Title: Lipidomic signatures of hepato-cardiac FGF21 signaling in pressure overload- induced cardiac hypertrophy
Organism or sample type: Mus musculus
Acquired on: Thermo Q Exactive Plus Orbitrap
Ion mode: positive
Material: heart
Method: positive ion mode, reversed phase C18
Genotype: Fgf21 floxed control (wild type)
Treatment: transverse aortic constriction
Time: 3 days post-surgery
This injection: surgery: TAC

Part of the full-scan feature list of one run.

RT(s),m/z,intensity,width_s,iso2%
842,589.5666,1.3e5,57,-
842,854.6993,1.0e5,10,-
842,684.2028,7.1e4,26,-
842,918.6233,6.8e4,5,-
843,772.6238,1.5e6,5,-
843,184.0731,1.4e6,7,-
843,785.6199,1.1e6,5,-
843,828.6829,6.8e5,5,-
843,666.6029,5.5e5,5,-
843,550.6282,4.5e5,61,-
843,844.6599,3.1e5,7,-
843,1245.5299,1.9e5,5,-
843,814.6702,1.1e5,5,-
845,818.6628,1.3e6,8,-
845,876.6468,9.7e5,5,-
845,639.6594,2.7e5,42,-
845,596.6090,2.5e5,42,-
845,538.5387,2.5e5,63,-
845,784.6226,2.3e5,7,-
845,716.6402,1.6e5,7,-
845,540.5349,1.5e5,43,-
846,473.2644,1.8e5,66,-
846,838.1808,1.2e5,7,-
846,866.6605,9.1e4,14,-
847,894.6941,5.8e5,8,-
847,580.6024,4.2e5,6,-
847,575.5032,2.3e5,6,-
847,773.6523,2.3e5,8,-
847,874.6526,1.8e5,16,-
847,690.6873,9.2e4,57,-
847,921.7130,8.1e4,6,-
849,632.6237,7.1e5,4,-
849,654.6388,4.0e5,7,-
849,708.6892,1.8e5,10,-
849,686.5848,9.4e4,8,-
849,475.2883,6.8e4,34,-
850,834.6783,1.2e6,5,-
850,794.6862,7.9e5,5,-
850,828.6469,5.8e5,6,-
850,632.6345,2.4e5,8,-
850,386.2896,9.0e4,118,-
850,193.1222,8.7e4,174,-
850,840.6437,8.4e4,14,-
850,573.4403,7.6e4,57,-
852,802.6325,9.6e5,7,-
852,577.5194,2.2e5,6,-
852,824.6138,1.4e5,7,-
853,852.6477,1.3e6,5,15
853,874.6297,2.3e5,3,-
853,878.6634,1.9e5,3,-
853,896.7096,1.3e5,22,-
854,706.6828,1.6e6,4,-
854,707.7030,9.4e5,4,-
854,692.6670,8.4e5,4,-
854,757.7218,4.8e5,4,-
854,771.7375,2.9e5,4,-
854,763.7287,2.0e5,9,-
854,1318.2324,1.2e5,8,-
854,871.6809,7.9e4,4,-
855,818.7201,8.9e5,5,-
855,892.6770,1.9e5,7,-
855,840.7017,1.1e5,5,-
856,764.5248,9.2e4,7,-
856,252.2279,9.1e4,30,-
857,656.5830,1.7e5,6,-
857,698.6295,1.0e5,15,-
858,828.6490,7.3e5,5,-
858,227.2060,1.5e5,30,-
858,850.6302,1.5e5,5,-
859,906.2602,4.4e5,4,66
859,682.5990,2.4e5,4,-
859,1074.7897,1.5e5,7,-
860,650.6461,7.8e5,4,-
860,851.6982,4.4e5,8,16
860,882.7091,3.4e5,5,25
860,708.6148,2.4e5,4,-
860,846.6381,2.4e5,5,-
860,868.6938,2.1e5,5,-
860,832.6795,2.1e5,10,-
860,911.7609,1.3e5,5,-
861,624.6301,1.6e6,4,-
861,211.1934,4.3e5,30,-
861,734.6305,1.2e5,6,-
862,225.2090,4.5e5,30,-
862,858.6952,2.7e5,10,-
862,239.2246,2.0e5,36,-
863,662.6451,7.4e5,4,-
863,644.6343,3.6e5,8,-
863,1033.7438,2.6e5,5,-
863,1070.8370,1.7e5,4,-
863,763.7653,9.5e4,8,-
863,356.2427,8.6e4,106,-
864,668.6553,1.1e6,4,-
864,577.5191,8.4e5,7,-
864,1028.7889,6.6e5,6,-
864,695.7026,6.0e5,3,-
864,575.5031,1.4e5,4,-
864,176.1280,1.3e5,196,-
864,396.4560,7.3e4,39,-
864,492.4046,7.1e4,31,-
865,694.6820,1.1e6,3,-
865,680.6661,4.8e5,3,-
865,786.6372,4.7e5,5,-
865,854.6637,3.5e5,3,-
865,826.7095,2.6e5,7,-
865,406.2795,2.6e5,48,-
865,848.6925,2.0e5,8,-
865,282.2786,1.8e5,10,-
865,348.2375,1.6e5,87,-
865,546.4000,1.5e5,71,-
865,402.2482,1.4e5,44,-
865,386.2532,1.4e5,105,-
865,448.3265,1.3e5,39,-
865,492.3161,1.2e5,52,-
865,842.6621,1.2e5,9,-
865,180.1017,1.1e5,75,-
865,601.5198,1.1e5,12,-
865,208.1330,1.1e5,179,-
865,422.2745,1.0e5,144,-
865,308.1852,9.0e4,14,-
865,458.3473,9.0e4,108,-
865,532.3845,8.9e4,24,-
865,330.2274,8.7e4,70,-
865,197.1171,8.5e4,28,-
865,522.3632,8.3e4,9,-
865,418.2432,8.3e4,38,-
865,339.2887,8.2e4,12,-
865,256.2630,8.2e4,58,-
865,488.3579,8.1e4,36,-
865,530.3688,7.8e4,19,-
865,517.3357,7.7e4,19,-
865,355.2835,7.7e4,12,-
865,518.3688,7.6e4,38,-
865,414.3210,7.5e4,49,-
865,169.1334,7.0e4,52,-
866,812.6579,1.8e6,6,-
866,835.5979,1.6e6,6,-
866,841.6796,8.9e5,8,-
866,817.6597,5.0e5,6,-
866,778.5897,4.3e5,6,-
866,856.7181,4.0e5,5,-
866,151.0751,3.6e5,5,-
866,603.5339,2.9e5,6,-
866,651.5342,2.9e5,6,-
866,830.6981,2.9e5,10,-
866,360.2378,2.3e5,50,-
866,374.2531,2.3e5,70,-
866,804.6856,2.1e5,11,-
866,228.1955,1.5e5,77,-
866,222.1486,1.5e5,171,-
866,450.3059,1.4e5,52,-
866,430.3160,1.4e5,41,-
866,430.2796,1.3e5,56,-
866,378.2117,1.3e5,10,-
866,474.3422,1.2e5,60,-
866,504.3529,1.2e5,73,-
866,352.3051,1.1e5,11,-
866,298.3463,1.1e5,122,-
866,209.1646,1.1e5,14,-
866,187.0613,1.0e5,31,-
866,504.3160,1.0e5,36,-
866,452.3213,9.8e4,22,-
866,534.3634,9.6e4,27,-
866,462.3422,9.1e4,24,-
866,372.2376,9.1e4,30,-
866,198.1486,9.0e4,290,-
866,170.1174,8.8e4,81,-
866,406.2433,8.6e4,30,-
866,166.1225,8.5e4,29,-
866,408.3682,7.3e4,18,-
866,529.4140,7.1e4,54,-
866,187.1440,7.1e4,22,-
866,400.3418,7.0e4,13,-
866,213.1595,6.8e4,22,-
868,645.4876,4.0e5,6,-
868,418.2794,2.4e5,55,-
868,434.3109,1.9e5,41,-
868,344.2425,1.7e5,85,-
868,390.2845,1.7e5,44,-
868,460.3265,1.6e5,51,-
868,394.2795,1.5e5,29,-
868,464.3216,1.5e5,47,-
868,506.3323,1.5e5,30,-
868,320.2062,1.4e5,85,-
868,408.2951,1.2e5,42,-
868,176.1392,1.1e5,64,-
868,428.3004,1.1e5,38,-
868,404.3002,9.9e4,73,-
868,272.2579,8.6e4,71,-
868,227.1751,8.6e4,89,-
868,272.1851,8.4e4,73,-
868,380.2638,7.9e4,39,-
868,388.2326,7.9e4,40,-
868,182.1902,7.7e4,68,-
868,576.3745,7.3e4,17,-
868,195.1490,6.9e4,75,-
870,695.5040,8.7e5,6,-
870,515.4240,2.6e5,41,-
870,158.1538,1.7e5,287,-
870,362.2530,1.6e5,52,-
870,378.2480,1.6e5,85,-
870,376.2688,1.4e5,85,-
870,372.2738,1.1e5,119,-
870,400.2689,1.0e5,75,-
870,211.1327,8.4e4,163,-
870,560.3793,7.1e4,16,-
873,812.6964,1.0e5,8,-
873,238.2123,8.6e4,24,-
873,854.7440,8.0e4,9,-
874,358.2224,7.0e4,7,-
874,241.2216,6.8e4,6,-
875,213.1904,1.4e5,29,-
875,865.7136,7.0e4,3,-
875,638.6451,4.7e5,8,-
875,392.2637,1.4e5,70,-
875,894.6931,7.8e4,3,-
876,416.3002,1.5e5,87,-
876,416.2638,1.0e5,108,-
876,726.6603,9.9e4,9,-
876,156.1381,9.7e4,330,-
876,458.3110,9.4e4,69,-
877,608.6343,9.1e5,4,-
877,843.7311,8.1e5,12,14
877,366.2480,1.3e5,40,-
877,420.2587,1.0e5,60,-
879,872.7098,1.6e6,12,18
879,846.6945,1.0e6,12,-
879,1495.9614,7.8e5,7,-
879,840.7271,1.6e5,7,-
879,793.5565,1.5e5,25,-
879,1073.8603,1.4e5,6,-
879,1101.8923,1.3e5,6,-
879,362.2165,1.3e5,93,-
879,1486.9737,1.3e5,7,-
879,490.3007,8.2e4,13,-
879,392.2870,7.8e4,30,-
879,486.3428,7.6e4,39,-
880,694.6814,1.8e6,4,-
880,815.6993,1.4e6,17,-
880,723.7329,1.2e6,4,-
880,577.5185,5.5e5,6,-
880,684.6130,1.8e5,26,-
880,764.5232,1.2e5,6,-
880,816.6482,1.2e5,34,-
880,520.3479,1.1e5,31,-
880,432.2589,1.0e5,69,-
880,516.3529,9.5e4,13,-
880,370.2582,9.0e4,105,-
880,246.2424,9.0e4,71,-
880,836.6085,8.8e4,6,-
880,414.2845,8.1e4,75,-
880,488.3002,7.9e4,13,-
880,784.5860,6.8e4,6,-
882,786.7003,1.6e6,7,8
882,650.5126,8.6e5,7,-
882,800.7160,6.0e5,13,-
882,758.6684,3.7e5,7,-
882,487.3923,2.9e5,30,-
882,862.6915,1.7e5,9,-
882,332.2062,1.3e5,44,-
882,899.7286,1.3e5,6,-
882,516.4272,1.0e5,36,-
882,374.2168,9.3e4,38,-
882,773.6530,9.1e4,6,-
882,478.3009,8.5e4,36,-
882,532.3483,8.3e4,30,-
884,501.4081,3.5e5,37,-
884,888.7069,2.6e5,17,-
884,601.5197,1.5e5,8,-
884,444.2951,1.3e5,116,-
884,364.2322,1.1e5,91,-
884,473.3769,1.1e5,24,-
884,472.3268,8.9e4,71,-
886,621.4876,9.1e5,16,-
886,1438.9717,6.1e5,8,-
886,964.7371,5.9e5,12,-
886,1462.9715,5.8e5,8,-
886,1421.9453,3.6e5,8,-
886,1445.9452,3.6e5,18,-
886,571.4712,3.6e5,12,-
886,697.5193,2.1e5,14,-
886,310.3095,1.2e5,28,-
886,779.5928,8.8e4,23,-
886,161.1071,8.7e4,21,-
888,1447.9610,1.9e6,10,-
888,1488.9877,1.7e6,12,-
888,169.0856,1.2e6,8,-
888,1471.9603,1.2e6,8,-
888,388.2551,1.0e6,8,-
888,211.0960,1.0e6,6,-
888,590.4275,4.7e5,8,-
888,898.7279,4.0e5,13,-
888,179.1063,2.5e5,12,-
888,153.0907,2.4e5,12,-
888,195.1224,2.1e5,17,-
888,267.1584,1.8e5,14,-
888,446.2743,1.7e5,33,-
888,334.1849,1.7e5,41,-
890,432.2372,2.1e5,12,-
890,798.6811,1.1e5,16,-
892,665.5131,4.1e5,17,-
892,696.6859,3.1e5,6,-
892,860.7084,1.5e5,9,-
894,664.6590,1.7e6,8,-
894,914.7224,8.8e5,12,-
894,788.6727,5.1e5,25,-
894,813.6830,3.8e5,28,-
894,758.5684,2.5e5,51,-
894,682.5397,2.5e5,31,-
894,839.6953,1.7e5,17,-
894,787.6036,1.5e5,37,-
894,228.1952,1.5e5,36,-
894,830.5684,1.2e5,41,-
894,811.6031,1.1e5,21,-
894,830.7193,1.0e5,11,-
896,1414.9725,1.6e6,6,38
896,547.4713,1.4e6,9,-
896,864.7065,1.2e6,13,-
896,1397.9474,9.5e5,6,-
896,814.6893,5.0e5,15,-
896,794.6436,4.5e5,11,-
896,907.7570,1.8e5,9,-
896,836.6070,1.0e5,21,-
896,773.6516,1.0e5,21,-
896,723.5305,9.3e4,11,-
896,244.1899,7.5e4,9,-
898,1112.8600,8.2e5,21,-
898,260.1483,1.1e5,11,-
898,378.2111,9.3e4,13,-
900,890.7216,1.7e6,11,-
900,1058.8148,8.5e5,6,-
900,1085.8339,8.1e5,15,-
900,369.3503,8.0e5,8,-
900,833.4713,6.4e5,8,-
900,851.4816,4.7e5,13,-
900,850.4984,4.4e5,8,-
900,603.5122,3.3e5,13,-
900,890.6999,2.3e5,13,-
900,168.1014,1.2e5,28,-
900,274.1643,9.9e4,91,-
900,348.2003,9.9e4,11,-
902,982.7841,1.3e6,8,-
902,634.5390,1.2e6,21,-
902,916.7146,1.0e6,11,-
902,958.7851,8.5e5,8,-
902,712.6445,5.0e5,8,-
902,874.7253,3.3e5,13,-
902,759.6367,1.5e5,41,-
904,942.7295,1.9e6,8,-
904,984.8004,1.9e6,19,-
904,966.7280,1.5e6,11,-
904,1008.8007,1.4e6,15,-
904,865.7089,9.6e5,17,-
904,1069.8017,6.4e5,6,-
904,561.4871,2.5e5,11,-
904,643.5294,2.4e5,13,-
904,226.1797,1.6e5,112,-
904,222.1482,1.4e5,28,-
904,784.5848,1.2e5,19,-
906,764.6755,1.3e6,6,-
906,878.7224,1.1e6,8,-
906,587.5031,6.5e5,15,-
906,1437.9774,4.5e5,8,-
906,675.5346,3.9e5,10,-
906,790.5733,1.4e5,37,-
909,790.6914,1.3e6,6,-
909,673.5180,8.4e5,10,-
909,651.5352,7.8e5,8,-
909,904.7379,6.6e5,15,-
909,832.7368,2.8e5,15,-
909,487.3920,2.3e5,42,-
909,1074.8449,2.0e5,15,-
909,500.3707,1.4e5,115,-
909,390.2839,1.3e5,19,-
909,344.2421,1.1e5,15,-
909,430.3153,9.8e4,15,-
909,404.2995,9.4e4,17,-
909,330.2628,8.6e4,19,-
911,1060.8315,1.4e6,15,-
911,1416.9879,1.1e6,8,-
911,858.7535,1.0e6,6,-
911,1088.8620,9.3e5,15,-
911,547.4714,9.0e5,8,-
911,958.7844,8.8e5,11,-
911,886.7841,8.1e5,6,-
911,1018.7597,7.6e5,12,-
911,1102.8774,5.0e5,15,-
911,900.8003,4.2e5,8,-
911,297.2415,1.1e5,25,-
913,1474.9741,1.9e6,11,-
913,954.7530,1.8e6,8,-
913,339.2882,6.1e5,13,-
913,1064.8331,4.8e5,27,-
913,619.5290,3.6e5,27,-
913,867.7055,3.4e5,8,-
913,419.3145,1.9e5,87,-
913,290.1591,1.4e5,56,-
913,195.1377,1.2e5,147,-
913,748.5408,1.1e5,30,-
915,1078.8746,1.9e6,13,-
